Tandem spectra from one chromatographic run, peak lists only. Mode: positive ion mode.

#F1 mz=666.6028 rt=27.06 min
658.5939:21 649.0241:61 648.0782:57 639.4904:59 638.4435:38 631.1328:55 629.2752:18 625.4598:37 624.1492:32 622.7972:69 622.0084:22 620.8610:32 610.3877:18 607.4928:55 605.1746:37 602.2737:100 599.4363:30 583.2050:26 580.6409:40 577.4699:44 565.3416:18 547.1521:44 539.8076:20 521.6293:53 497.2248:32 477.7157:23 463.4662:30 452.2484:17 440.2491:24 424.4033:21 405.1292:24 397.3303:27 394.7860:35 339.8974:19 272.8736:18 220.0950:18

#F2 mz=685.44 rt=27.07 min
668.3395:26 667.4902:100 666.9416:72 657.2074:31 649.2097:21 643.7279:27 642.1917:22 641.2378:36 639.3057:64 627.4229:17 626.2139:26 625.3652:13 611.2220:16 605.5842:26 587.5459:14 586.2764:27 584.1547:22 571.2953:13 565.2742:27 557.3958:62 546.0980:13 539.4656:14 518.4145:17 498.3052:25 486.7962:13 434.1547:20 418.8521:16 375.2699:22 371.4370:15 365.2644:17 338.9914:21 336.2533:23 292.3252:15 236.8955:24 227.0494:19 209.2100:24

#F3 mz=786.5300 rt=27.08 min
768.3474:53 758.3160:5 756.4734:6 750.2846:19 748.9806:5 744.5361:4 743.6701:4 742.3334:5 726.4730:6 724.2313:5 718.1053:8 701.5541:7 698.1682:5 684.6979:3 683.9492:4 663.3488:100 658.4514:5 654.2621:5 650.0994:6 639.5952:5 623.8954:5 607.4438:5 600.3881:9 571.2324:4 548.0560:10 517.2849:4 502.2330:7 474.4471:4 473.4129:4 467.2368:3 463.1129:3 458.9796:9 453.3383:12 377.9286:5 349.7350:11 283.0862:3

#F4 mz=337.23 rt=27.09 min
323.1893:7 322.1711:4 321.1492:6 320.2376:41 319.1733:100 310.1964:19 309.3080:40 308.0342:6 305.1324:10 301.2810:15 296.1389:7 295.2806:22 294.1579:12 293.1746:20 292.2131:19 291.1870:18 278.9907:10 278.1628:8 277.1100:9 275.1590:3 267.1229:8 266.2614:9 264.0705:11 263.0279:9 255.0007:6 254.0714:4 250.0503:5 238.1894:9 237.2766:4 234.1329:5 230.0346:7 219.1952:6 207.1229:5 194.1024:6 180.1420:4 176.0813:4

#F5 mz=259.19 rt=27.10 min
244.9713:4 244.1855:3 242.9860:4 242.1399:15 240.9799:100 239.9963:3 232.1737:7 231.0244:16 230.0522:3 229.0749:6 227.2024:3 226.2025:2 219.2580:2 218.1077:6 217.1306:10 216.0647:5 215.0055:6 214.1064:10 212.9864:3 205.0314:1 204.1646:3 203.0913:3 202.2312:5 201.0346:6 200.1197:6 199.1087:2 190.1271:2 188.0694:2 187.1878:4 186.1714:1 185.1645:1 175.0916:1 174.1542:3 173.1312:2 161.1536:1 160.0226:3

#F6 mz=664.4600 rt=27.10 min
647.5817:2 646.9389:10 646.0628:5 636.2916:3 632.8209:2 628.4565:3 621.3923:3 620.0923:3 619.3549:4 608.2338:100 607.2922:13 605.3958:2 593.7001:5 583.3958:2 561.2238:2 552.1854:29 551.2179:15 545.0683:3 536.4304:3 520.1951:2 515.1046:2 505.2417:2 497.4475:2 496.2526:3 495.1487:3 474.2527:2 464.2915:2 442.1135:2 435.1938:2 428.1133:2 401.3204:2 384.3333:2 366.8889:2 362.3218:2 359.9723:2 344.2519:4

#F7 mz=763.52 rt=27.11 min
746.1401:22 745.6226:70 744.8195:100 735.5720:45 727.1167:82 721.5460:37 719.4345:30 717.1965:63 703.5757:23 687.2207:36 683.2765:39 679.1406:20 664.5686:18 659.3898:25 652.3884:30 650.3298:51 647.3002:25 635.2991:49 604.3312:32 590.5134:29 583.4826:24 557.1151:20 511.1102:17 488.2838:17 465.2351:20 445.2986:32 429.1406:25 428.1561:18 388.1400:29 384.0292:17 380.2184:30 375.1914:67 359.1989:22 336.3135:29 316.1969:28 309.1843:18

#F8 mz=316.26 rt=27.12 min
301.1378:5 300.0428:3 299.0255:20 298.1327:57 288.1868:13 284.2597:4 281.0977:2 274.2560:8 273.0598:5 272.1680:17 271.2026:8 270.2837:10 260.0915:19 258.1895:5 257.1481:9 256.1555:5 255.2316:3 254.2084:6 247.2923:3 245.1347:4 242.0975:100 241.0577:30 230.1264:3 228.9847:3 227.9998:3 227.1315:5 225.1214:2 221.1597:3 218.1911:4 217.1438:3 204.1316:3 202.1207:3 185.9398:14 184.9930:13 180.1612:2 172.0979:3

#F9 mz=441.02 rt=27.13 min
424.2053:21 423.2196:94 422.1983:100 413.2969:20 412.0819:9 405.0099:21 399.8654:9 399.0315:13 398.2183:20 397.1625:33 396.2473:25 395.1858:15 394.2545:18 385.1242:7 384.2470:8 381.1964:17 380.0988:16 379.2044:7 376.2096:9 373.1049:10 369.1110:12 368.3585:12 367.2232:15 361.2270:7 353.1739:7 347.2656:6 337.1981:7 330.2458:10 327.2808:16 326.2111:7 313.2409:7 295.1793:12 270.2193:8 250.1990:8 221.1909:7 176.0115:7

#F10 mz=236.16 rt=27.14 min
221.1148:9 219.1022:22 218.0964:100 208.0274:26 206.1216:10 205.0680:4 203.9692:7 201.0285:3 195.0947:13 194.1033:16 193.0114:11 192.1057:17 191.2015:7 189.9607:17 180.0977:12 177.9163:13 177.1882:20 176.0408:15 168.1430:6 167.1605:4 166.1217:10 165.0343:4 163.9384:7 163.0394:8 160.9884:4 158.9045:5 153.0888:6 152.0765:4 151.1736:3 150.1861:5 148.0482:6 138.0059:5 136.1192:7 134.9313:5 121.0727:4 96.9963:3

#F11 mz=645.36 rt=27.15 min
628.1172:17 627.1971:100 617.4479:22 609.5161:13 602.3785:11 600.4656:10 599.4522:13 591.2626:17 587.4708:21 586.5085:30 585.2635:27 584.1490:27 555.2317:13 552.7415:16 541.5127:13 541.0004:13 529.6400:15 518.5792:13 512.4365:19 492.0919:14 469.3524:14 463.3836:10 443.2813:27 419.4820:11 412.1718:25 411.0953:11 404.9889:24 380.3345:16 369.2527:12 351.9623:15 327.0530:16 322.1448:15 314.9725:10 303.2268:9 296.9612:10 209.0548:12

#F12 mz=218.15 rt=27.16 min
208.9653:10 203.0300:22 201.1539:33 200.1063:100 190.0350:68 188.1260:7 186.1990:10 184.9449:5 177.0210:22 175.9742:35 174.9986:16 174.0907:18 173.1046:5 171.9776:11 168.0224:7 163.0225:3 161.9640:20 160.9950:8 160.0488:15 158.1764:12 150.1456:4 149.0169:3 148.1627:11 146.9836:6 145.0860:5 143.9519:5 137.9980:4 136.0501:4 126.1046:5 96.9651:4

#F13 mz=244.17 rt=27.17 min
244.1692:100 229.0709:2 228.0473:1 227.1643:4 226.0672:14 216.0939:7 214.9982:1 214.1650:1 212.2454:2 204.0223:1 203.0861:1 202.1275:2 201.0679:2 200.1785:3 199.0592:2 198.1265:4 189.1284:1 187.0960:1 186.0433:2 185.0765:1 184.1313:2 174.1697:1 171.0580:1 162.0477:1 160.9111:1 158.1028:1 148.1675:1

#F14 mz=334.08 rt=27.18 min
317.1853:18 316.1302:100 315.2188:88 306.1449:30 305.2191:29 298.1278:10 292.3015:12 291.2381:10 290.1344:31 289.1201:19 288.2155:43 287.1430:16 275.1589:15 274.0926:15 273.1487:12 272.1286:19 271.0842:12 188.0038:10

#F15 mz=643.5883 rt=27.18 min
626.2464:40 625.2981:100 613.7942:11 611.2703:18 608.6918:13 607.1739:10 600.1630:24 599.2897:45 598.2949:15 584.3695:15 583.2524:28 576.0920:14 575.4642:11 561.1857:14 559.3307:9 555.4241:15 548.2218:11 540.2693:11 539.3874:10 531.0648:10 516.4403:12 515.6019:9 508.4684:14 498.0969:11 493.1679:16 481.2608:13 445.1090:20 426.2552:11 413.0842:14 399.2410:10 375.2797:10 369.3193:17 354.9779:10 327.2788:18 320.2287:10 299.2969:10

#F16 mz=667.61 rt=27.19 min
650.3244:65 649.2481:100 640.0080:10 631.2180:24 623.2660:58 622.4467:20 620.9811:10 614.2197:10 610.2350:23 609.0900:18 606.6685:19 605.5046:16 604.6488:8 603.4606:9 600.7590:10 594.4360:18 588.0517:18 584.8632:8 569.3069:13 565.0807:10 537.0698:10 535.4270:10 531.3619:8 526.3621:9 522.1971:13 521.0455:15 493.0483:11 454.1749:15 444.4365:17 430.4054:10 421.2127:11 404.3076:9 392.2930:9 380.2810:19 299.0014:8 253.9557:11

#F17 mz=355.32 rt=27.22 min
339.1704:3 338.1092:13 337.1107:18 332.0603:28 331.1812:18 328.1886:5 327.1839:4 325.2723:1 320.2462:1 319.2635:3 314.2414:100 313.2092:75 312.3574:3 311.1958:4 310.2953:4 309.1405:6 299.2144:1 298.2639:2 297.1981:1 296.1703:10 295.1490:7 293.1912:2 292.1668:1 283.1321:1 282.2177:2 270.0081:2 268.2766:2 257.2056:2 244.0378:2 231.9702:1 209.1125:2 205.9736:2 196.1563:2 129.9097:2 129.0096:3 110.9066:1

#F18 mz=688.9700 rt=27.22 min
679.0660:27 671.6799:18 671.0580:100 661.5060:38 660.3337:25 652.8188:60 645.3343:22 644.2968:35 643.1981:20 629.7589:38 609.5026:22 608.3957:30 607.4611:15 604.4235:18 601.0510:14 573.1719:40 571.3248:15 561.3383:35 544.4811:14 543.7308:18 528.3885:19 493.1042:41 490.1542:14 472.4008:22 451.3282:23 437.0010:13 415.4993:16 396.2653:19 381.3471:26 371.3410:36 356.2494:29 348.1102:27 328.3286:14 325.1531:21 318.3758:25 317.0467:13

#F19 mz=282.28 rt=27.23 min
267.0960:11 266.1144:5 265.1664:100 264.0885:62 255.0588:22 254.1528:19 247.1262:88 246.2063:4 242.1281:5 241.0837:10 240.0160:15 239.0617:6 238.1532:10 236.0196:11 226.0953:12 225.1424:5 224.1271:12 223.0165:8 222.2109:12 212.1570:10 211.0894:6 210.1049:5 200.1100:5 198.0397:7 193.9990:5 191.0900:5 184.1627:9 170.1566:4 163.1876:12 156.0552:6 153.0434:6 149.0339:8 141.9848:5 135.1219:11 122.9983:4 109.0910:5

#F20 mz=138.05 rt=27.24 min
123.0582:30 120.8882:14 120.0732:50 111.0672:11 110.0037:59 105.9675:19 96.8890:100 96.1253:95 94.9021:28 93.9810:11 85.0356:6 81.8877:12 68.8910:30 56.0007:9

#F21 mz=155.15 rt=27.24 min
138.0042:7 136.9684:7 127.0227:2 123.0881:2 121.0496:1 112.9916:5 112.0201:7 108.9994:3 96.0641:2 82.9706:2 72.9093:100

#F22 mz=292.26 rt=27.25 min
277.1388:2 275.0786:16 274.1048:48 264.9980:4 264.1023:11 263.0067:3 262.1442:2 260.1192:3 257.0902:2 256.2666:3 250.2368:5 249.1494:4 248.2017:10 247.0595:9 246.2563:11 236.9091:1 236.2009:2 235.2509:3 233.0882:4 232.1732:7 231.0829:2 224.2147:2 222.0160:4 220.2706:1 219.1265:100 218.1559:4 208.1703:2 207.1012:2 206.1931:1 203.2584:2 190.1492:3 188.1208:2 178.2252:2 149.0553:1 148.1633:2 111.9943:2

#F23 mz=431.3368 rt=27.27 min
416.3229:2 415.1135:2 414.2122:16 413.2048:100 404.1306:2 403.0659:6 402.1119:3 400.0515:2 399.2407:3 395.1957:6 390.2897:4 389.1813:5 388.1643:4 387.2101:5 386.1035:3 385.3828:5 377.2025:2 373.2231:6 372.1603:4 371.2706:9 370.4403:2 369.3162:2 362.7862:5 361.1346:2 360.2078:1 358.2890:3 356.1218:1 347.1105:3 334.3698:2 333.2748:3 319.0449:1 309.1912:2 295.2126:2 290.0986:2 280.9514:2 259.7432:2

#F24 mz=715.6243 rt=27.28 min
698.2402:9 697.2992:100 679.3133:35 671.2398:9 669.1203:19 657.4780:43 655.3848:20 652.4097:12 645.4148:9 635.5202:14 593.1127:11 587.2631:30 582.3719:12 573.4300:12 569.3516:48 553.9157:17 547.3054:11 539.4738:10 532.9063:9 525.4366:9 511.3190:8 498.4060:8 476.8232:10 473.1368:9 470.2127:9 455.2087:14 432.2697:11 429.1783:14 427.0279:11 411.0547:13 331.3181:9 308.2658:8 307.0938:17 304.3071:11 298.3542:8 234.8913:14

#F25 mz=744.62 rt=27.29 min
727.5850:11 727.0034:29 726.2960:100 725.1163:9 716.3298:10 715.7580:13 709.4161:10 702.1097:9 701.4632:16 700.1733:16 698.5190:13 686.5623:13 676.3687:15 657.1754:9 639.2371:11 617.6288:17 616.6229:18 616.0529:14 576.3115:13 527.2378:10 512.1573:11 507.2244:15 472.1622:10 457.1809:10 447.2297:10 435.3217:9 433.1042:18 409.2672:9 405.2511:9 399.1777:11 388.8776:9 388.2044:14 323.8891:8 312.2237:30 267.1772:8 250.1553:11

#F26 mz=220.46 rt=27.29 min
205.0989:19 204.0565:42 203.0360:100 202.1457:90 193.0509:18 192.0710:36 191.0741:18 190.1177:15 189.0824:6 188.1079:8 187.1243:4 178.9626:27 178.0637:34 177.1148:28 176.0366:29 175.1512:17 174.1002:17 165.1331:8 164.0832:22 163.1043:11 162.0616:22 161.1197:14 160.1152:10 151.1886:4 150.0339:6 148.9950:4 148.1724:9 137.9906:6 137.0695:5 136.0588:8 134.8563:6 125.1301:5 123.0934:4 122.1086:7 108.9698:4 81.9239:4

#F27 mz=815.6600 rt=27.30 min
798.2424:50 797.4103:55 796.9044:21 780.2337:27 779.3881:47 773.3762:28 771.4189:27 769.5677:32 757.3459:100 753.9664:41 752.4268:34 725.4233:36 717.2465:25 687.3602:45 683.6487:27 659.3108:27 647.1561:25 563.2388:23 527.4483:28 525.2106:24 490.9911:53 480.3462:70 479.4180:33 477.2940:30 471.1447:32 455.2965:22 448.9161:21 439.2273:21 433.2102:23 417.3920:25 413.1199:43 387.3273:34 379.3303:28 369.3238:30 367.1264:21 361.2972:23

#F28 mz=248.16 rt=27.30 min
239.2351:9 234.2657:4 233.1794:7 231.0532:23 230.1148:100 221.0632:9 220.0884:20 219.2192:6 218.0622:9 216.0137:10 207.0466:6 206.0298:29 205.1983:10 204.1091:22 202.9879:9 201.9939:15 191.9647:7 191.2182:3 190.0879:10 189.1711:10 188.1735:6 177.8762:4 177.0203:6 174.8542:4 174.0751:6 173.2219:3 163.0813:6 162.1108:8 160.1190:6 153.0569:3 150.0629:4 149.1185:3 147.1637:3 135.0922:3 133.9707:3 110.0198:4

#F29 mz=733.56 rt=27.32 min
724.1282:30 716.0264:31 715.3167:100 705.3106:10 704.7166:24 696.9377:22 689.4550:31 687.6578:12 660.2250:20 652.7678:15 648.4356:17 644.1907:17 638.5577:14 631.3483:9 607.8036:13 605.3716:52 590.2681:12 566.9496:17 529.2234:10 527.1248:15 474.4416:15 467.0676:12 448.3848:9 440.5089:9 431.1585:18 398.9877:28 393.3491:22 387.0576:23 385.1507:31 376.1824:10 356.9005:9 350.0897:12 329.0731:12 325.1237:13 315.1146:21 290.1389:14

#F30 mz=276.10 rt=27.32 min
261.2477:12 259.1017:19 258.1570:100 257.1658:16 248.1857:26 247.1397:8 246.3083:7 245.0776:5 244.1472:9 240.0593:6 234.1896:11 232.0522:19 231.1546:15 230.0603:26 229.2421:6 220.1089:12 218.0821:12 217.0337:15 216.0323:17 215.1180:6 214.1738:6 206.1471:8 204.1640:7 202.1178:10 201.0405:7 190.0723:9 189.0863:5 188.0233:5 185.9992:5 177.0023:5 176.1955:8 174.1334:6 165.0995:5 164.1131:6 161.9544:8 137.1268:6

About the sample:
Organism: Spheciospongia vesparium
Acquired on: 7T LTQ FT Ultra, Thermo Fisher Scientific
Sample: treatment: exhalent seawater; method: reverse phase LC, positive ESI, FT-ICR; setting: near-shore hard bottom reef; material: seawater dissolved organic matter extract
Project: MetaboLights MTBLS281 - GNPS Sponge exhalent seawater contains a unique chemical profile of dissolved organic matter
